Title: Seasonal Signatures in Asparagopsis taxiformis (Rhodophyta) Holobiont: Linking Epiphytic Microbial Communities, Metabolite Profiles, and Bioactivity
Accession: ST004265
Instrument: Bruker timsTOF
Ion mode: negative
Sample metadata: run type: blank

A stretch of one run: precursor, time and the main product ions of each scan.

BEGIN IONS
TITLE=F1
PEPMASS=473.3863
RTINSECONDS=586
219.0883 16
473.3854 100
END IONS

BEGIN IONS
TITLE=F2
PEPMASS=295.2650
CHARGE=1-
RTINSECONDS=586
267.5797 2
295.2650 100
END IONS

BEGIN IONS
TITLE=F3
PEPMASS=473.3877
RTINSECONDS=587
143.0729 9
387.2733 13
457.3586 18
473.3849 100
END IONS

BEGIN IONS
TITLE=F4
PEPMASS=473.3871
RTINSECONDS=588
219.0871 21
457.3494 9
473.3878 100
END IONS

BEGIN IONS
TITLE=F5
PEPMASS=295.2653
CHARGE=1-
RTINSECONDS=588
295.2647 100
END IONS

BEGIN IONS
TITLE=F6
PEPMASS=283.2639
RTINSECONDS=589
282.2499 16
283.2633 100
END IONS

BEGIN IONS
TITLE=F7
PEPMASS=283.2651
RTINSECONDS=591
221.0675 10
283.2644 100
END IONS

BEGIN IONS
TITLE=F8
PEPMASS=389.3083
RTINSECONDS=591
329.2876 100
END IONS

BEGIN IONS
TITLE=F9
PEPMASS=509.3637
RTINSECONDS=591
363.1834 100
END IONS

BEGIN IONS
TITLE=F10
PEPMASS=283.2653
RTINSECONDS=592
283.2660 100
END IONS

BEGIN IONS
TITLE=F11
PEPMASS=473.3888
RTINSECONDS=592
219.0895 11
457.3575 8
473.3857 100
END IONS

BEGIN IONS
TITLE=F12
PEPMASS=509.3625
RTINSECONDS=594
126.9053 100
END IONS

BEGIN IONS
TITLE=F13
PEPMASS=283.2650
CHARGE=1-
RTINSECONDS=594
221.0681 7
283.2655 100
END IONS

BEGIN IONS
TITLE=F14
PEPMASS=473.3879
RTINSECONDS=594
219.0899 16
295.0945 10
457.3523 12
473.3864 100
END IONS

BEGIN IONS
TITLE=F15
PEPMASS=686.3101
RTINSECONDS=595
641.5707 100
642.5728 81
END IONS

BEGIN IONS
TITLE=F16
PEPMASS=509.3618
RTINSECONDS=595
102.9541 100
END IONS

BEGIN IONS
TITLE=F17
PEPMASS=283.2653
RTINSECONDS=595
221.0680 11
283.2655 100
END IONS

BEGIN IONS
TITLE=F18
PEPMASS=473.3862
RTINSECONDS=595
219.0884 24
387.2651 12
473.3842 100
END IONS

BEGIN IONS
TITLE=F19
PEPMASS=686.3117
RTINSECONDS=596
641.5696 100
642.5795 28
END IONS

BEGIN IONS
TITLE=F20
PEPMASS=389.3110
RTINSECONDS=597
329.2918 100
END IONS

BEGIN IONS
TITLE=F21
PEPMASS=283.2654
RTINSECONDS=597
265.2553 2
283.2645 100
END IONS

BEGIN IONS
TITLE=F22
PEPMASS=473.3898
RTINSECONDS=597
219.0897 11
387.2770 12
388.2721 8
457.3568 16
473.3856 100
END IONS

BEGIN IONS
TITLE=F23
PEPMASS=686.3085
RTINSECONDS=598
134.8948 27
476.2700 38
641.5734 100
642.5676 21
END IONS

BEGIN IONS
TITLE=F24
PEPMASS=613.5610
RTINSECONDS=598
283.2651 100
284.2681 15
END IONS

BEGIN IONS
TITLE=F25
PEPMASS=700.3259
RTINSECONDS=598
140.0832 12
312.2888 77
376.2848 12
456.2769 11
641.5693 100
642.5817 30
END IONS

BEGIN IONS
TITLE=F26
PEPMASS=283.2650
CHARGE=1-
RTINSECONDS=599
221.0652 1
283.2649 100
END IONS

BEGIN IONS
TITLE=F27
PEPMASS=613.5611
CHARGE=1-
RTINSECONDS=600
283.2650 100
284.2686 12
END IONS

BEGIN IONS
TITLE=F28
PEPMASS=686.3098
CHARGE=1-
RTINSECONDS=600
312.2938 35
517.2724 44
641.5778 100
642.5798 67
END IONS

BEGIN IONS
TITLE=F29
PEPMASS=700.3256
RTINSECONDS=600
227.1988 13
312.2933 97
313.2932 39
476.2774 13
641.5709 100
642.5797 40
END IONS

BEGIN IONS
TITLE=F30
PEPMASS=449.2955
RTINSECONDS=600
363.1849 100
364.1890 47
433.2627 40
434.2637 20
435.2666 10
END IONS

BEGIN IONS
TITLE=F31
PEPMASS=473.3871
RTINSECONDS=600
219.0834 13
219.0907 11
387.2772 11
457.3536 10
461.4227 9
473.3882 100
END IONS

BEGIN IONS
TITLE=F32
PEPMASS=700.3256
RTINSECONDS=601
180.9892 14
305.0020 22
312.2932 68
313.2931 23
476.2740 21
496.2793 14
640.9747 12
641.5764 100
642.5818 46
END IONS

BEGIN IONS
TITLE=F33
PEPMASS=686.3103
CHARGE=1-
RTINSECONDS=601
283.2659 30
641.5724 100
END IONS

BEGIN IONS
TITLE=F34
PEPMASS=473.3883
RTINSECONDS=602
473.3857 100
END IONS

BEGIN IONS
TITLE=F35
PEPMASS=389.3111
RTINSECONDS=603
220.1416 51
329.2870 100
330.2930 84
END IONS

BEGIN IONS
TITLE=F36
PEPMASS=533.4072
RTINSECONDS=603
126.9047 6
219.0857 4
467.9554 3
473.3347 4
473.3852 100
474.3872 49
475.3890 9
END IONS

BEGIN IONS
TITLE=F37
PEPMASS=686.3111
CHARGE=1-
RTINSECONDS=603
312.2932 71
641.5778 100
END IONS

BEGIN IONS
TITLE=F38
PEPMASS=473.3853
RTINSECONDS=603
457.3540 20
473.3860 100
END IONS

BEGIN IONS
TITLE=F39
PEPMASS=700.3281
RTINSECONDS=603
312.2913 100
313.2957 46
367.3535 20
456.2729 37
476.2728 31
516.2892 28
641.5731 100
642.5812 31
END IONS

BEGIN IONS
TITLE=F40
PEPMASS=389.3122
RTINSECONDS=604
329.2841 100
END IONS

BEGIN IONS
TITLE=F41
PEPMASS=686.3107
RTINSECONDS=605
185.1115 28
312.2916 42
641.5723 100
642.5727 35
END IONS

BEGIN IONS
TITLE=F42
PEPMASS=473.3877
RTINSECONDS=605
219.0892 11
457.3517 24
473.3870 100
END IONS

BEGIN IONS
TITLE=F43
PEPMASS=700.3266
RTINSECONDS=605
126.9078 11
312.2919 67
313.2957 19
516.2891 13
551.3014 15
641.5746 100
642.5750 32
END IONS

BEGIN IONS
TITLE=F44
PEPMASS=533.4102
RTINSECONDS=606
126.9043 5
312.2937 4
473.3859 100
473.5589 3
474.3922 33
475.3824 9
475.3920 5
END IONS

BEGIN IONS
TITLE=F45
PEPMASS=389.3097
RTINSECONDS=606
329.2916 100
END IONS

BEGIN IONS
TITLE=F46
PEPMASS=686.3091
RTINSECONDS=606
296.2531 21
641.5756 100
END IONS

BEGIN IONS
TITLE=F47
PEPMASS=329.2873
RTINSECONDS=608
283.2632 3
284.2651 2
291.2266 2
311.2785 6
313.2581 7
329.2889 100
END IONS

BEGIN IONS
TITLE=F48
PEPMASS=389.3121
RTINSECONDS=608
329.2888 100
END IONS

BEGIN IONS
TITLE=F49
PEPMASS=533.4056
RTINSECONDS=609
126.9053 5
473.3859 100
474.2850 3
474.3872 45
475.3810 6
END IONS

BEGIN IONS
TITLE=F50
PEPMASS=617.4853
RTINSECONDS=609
284.2693 26
363.1866 100
364.1868 18
531.3722 54
532.3716 18
533.3784 18
601.4511 90
602.4523 55
617.4860 45
END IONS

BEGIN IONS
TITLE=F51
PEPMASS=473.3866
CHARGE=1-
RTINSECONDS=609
457.3521 7
473.3871 100
END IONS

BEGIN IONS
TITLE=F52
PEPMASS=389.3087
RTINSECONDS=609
329.2921 100
330.2913 85
END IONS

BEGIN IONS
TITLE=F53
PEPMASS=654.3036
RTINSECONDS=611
112.9857 100
165.0420 3
312.2925 7
END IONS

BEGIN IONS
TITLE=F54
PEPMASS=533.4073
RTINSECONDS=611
219.0885 2
473.3865 100
474.3864 30
475.3911 9
END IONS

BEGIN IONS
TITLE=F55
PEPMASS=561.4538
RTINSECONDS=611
247.1684 66
292.1666 77
561.4606 100
END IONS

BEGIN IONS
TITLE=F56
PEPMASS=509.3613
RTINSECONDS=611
509.4626 100
END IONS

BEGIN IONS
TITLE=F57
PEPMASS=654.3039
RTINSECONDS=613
112.9858 100
118.9938 3
312.2929 3
END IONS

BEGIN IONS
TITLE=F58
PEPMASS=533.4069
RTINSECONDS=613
126.9048 3
329.2851 3
387.2737 3
473.2341 2
473.3849 100
474.3891 31
475.3911 10
END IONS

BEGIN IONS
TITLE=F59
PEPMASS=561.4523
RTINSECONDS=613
247.1707 100
END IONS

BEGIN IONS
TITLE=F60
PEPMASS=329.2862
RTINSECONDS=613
221.1570 2
283.2670 4
295.2484 1
311.2775 5
312.2826 2
313.2563 9
329.2891 100
END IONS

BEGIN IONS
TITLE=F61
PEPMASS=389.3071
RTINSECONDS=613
329.2900 100
END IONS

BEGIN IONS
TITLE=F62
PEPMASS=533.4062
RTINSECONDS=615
126.9051 3
473.3841 100
474.3893 43
475.3674 4
475.3882 6
END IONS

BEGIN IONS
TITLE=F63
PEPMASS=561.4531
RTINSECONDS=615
247.1734 86
561.4480 100
END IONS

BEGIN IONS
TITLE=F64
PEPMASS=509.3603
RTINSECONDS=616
433.2637 100
END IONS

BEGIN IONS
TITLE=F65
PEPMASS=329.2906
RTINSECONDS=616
222.1615 2
283.2661 5
311.2774 9
313.2606 10
314.2549 2
314.2725 1
329.2883 100
END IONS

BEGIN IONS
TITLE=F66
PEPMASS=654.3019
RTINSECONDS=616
112.9862 38
118.9930 53
162.9826 100
163.9859 5
195.0270 4
312.2915 44
313.2965 6
323.2944 3
531.3563 4
534.2924 8
END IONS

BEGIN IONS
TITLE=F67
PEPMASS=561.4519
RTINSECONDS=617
247.1771 71
255.2304 87
291.1630 78
501.4211 100
END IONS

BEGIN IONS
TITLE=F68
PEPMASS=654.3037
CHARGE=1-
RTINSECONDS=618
112.9857 6
118.9927 44
162.9828 100
163.9874 3
195.0266 2
312.2707 3
312.2917 47
313.2928 10
534.3065 3
535.3095 2
END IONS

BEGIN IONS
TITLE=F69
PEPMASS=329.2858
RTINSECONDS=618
283.2651 2
284.2679 1
311.2807 10
313.2594 9
329.2890 100
END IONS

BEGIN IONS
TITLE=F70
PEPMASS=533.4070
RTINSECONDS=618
473.3529 2
473.3866 100
474.3890 34
475.3850 8
END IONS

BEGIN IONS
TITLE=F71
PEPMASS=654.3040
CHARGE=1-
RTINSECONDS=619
112.9870 4
118.9930 60
162.9829 100
163.9851 3
312.2930 39
313.2953 9
534.3041 3
END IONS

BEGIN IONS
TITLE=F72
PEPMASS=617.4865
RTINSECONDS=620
363.1848 100
364.1895 35
531.3779 69
532.3817 35
601.4526 77
602.4521 45
603.4543 18
617.4824 38
END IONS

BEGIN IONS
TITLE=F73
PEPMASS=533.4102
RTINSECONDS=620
126.9058 3
457.3557 2
473.3871 100
474.3889 33
475.3850 8
END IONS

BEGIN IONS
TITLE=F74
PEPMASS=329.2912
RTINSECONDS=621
283.2655 3
284.2617 2
311.2771 6
312.2752 1
313.2459 2
313.2587 7
314.2491 1
314.2641 2
329.2880 100
END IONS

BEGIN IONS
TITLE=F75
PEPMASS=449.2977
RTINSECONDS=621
178.0489 9
363.1861 100
364.1899 35
365.1686 9
433.2644 64
434.2670 19
435.2575 17
END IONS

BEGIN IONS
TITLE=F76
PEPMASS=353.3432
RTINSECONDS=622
307.2010 53
353.3446 100
END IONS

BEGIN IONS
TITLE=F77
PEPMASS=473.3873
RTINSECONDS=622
388.2813 6
473.3850 100
END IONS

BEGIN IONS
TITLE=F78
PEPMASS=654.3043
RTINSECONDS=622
112.9853 6
118.9933 29
162.9830 100
312.2919 33
312.3154 3
313.2954 9
314.2985 3
534.2998 3
END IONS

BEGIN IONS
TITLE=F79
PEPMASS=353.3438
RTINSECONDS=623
307.1953 21
353.3416 100
END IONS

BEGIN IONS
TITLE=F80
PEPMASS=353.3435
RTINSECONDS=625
353.3409 100
END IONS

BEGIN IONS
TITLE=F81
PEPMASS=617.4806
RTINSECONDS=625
363.1836 100
364.1841 19
365.1866 12
531.3755 97
532.3576 13
601.4496 93
602.4503 33
617.4844 37
END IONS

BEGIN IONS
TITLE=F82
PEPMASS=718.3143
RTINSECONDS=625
312.2917 100
313.2968 15
670.6010 11
716.6005 10
END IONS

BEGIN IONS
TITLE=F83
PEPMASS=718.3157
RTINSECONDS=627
284.2987 14
312.2932 100
313.2836 14
313.2963 27
680.6250 16
716.5880 19
END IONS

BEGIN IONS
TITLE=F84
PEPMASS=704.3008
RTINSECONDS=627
254.2536 16
641.5782 16
642.5770 100
643.5386 18
643.5720 37
END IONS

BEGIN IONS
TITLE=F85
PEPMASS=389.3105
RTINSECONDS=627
329.2936 100
330.2876 87
END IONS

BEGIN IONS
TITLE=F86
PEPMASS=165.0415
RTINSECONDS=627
149.0103 100
END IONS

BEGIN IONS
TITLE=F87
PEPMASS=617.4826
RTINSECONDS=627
363.1854 100
364.1890 18
531.3742 68
532.3754 29
601.4537 75
602.4586 33
617.4818 45
END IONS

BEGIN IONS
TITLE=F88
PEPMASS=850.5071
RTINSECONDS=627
126.9054 100
303.2349 2
804.5031 4
END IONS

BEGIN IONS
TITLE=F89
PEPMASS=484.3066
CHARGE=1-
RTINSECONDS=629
423.2761 100
END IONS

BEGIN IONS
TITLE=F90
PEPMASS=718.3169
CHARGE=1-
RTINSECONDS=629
312.2920 100
313.2833 15
313.2966 15
680.6218 7
681.6356 6
716.5965 19
END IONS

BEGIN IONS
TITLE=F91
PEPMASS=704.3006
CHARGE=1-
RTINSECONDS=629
170.8073 18
641.5778 22
642.5831 100
643.5643 40
643.5844 56
644.5742 27
702.5807 21
END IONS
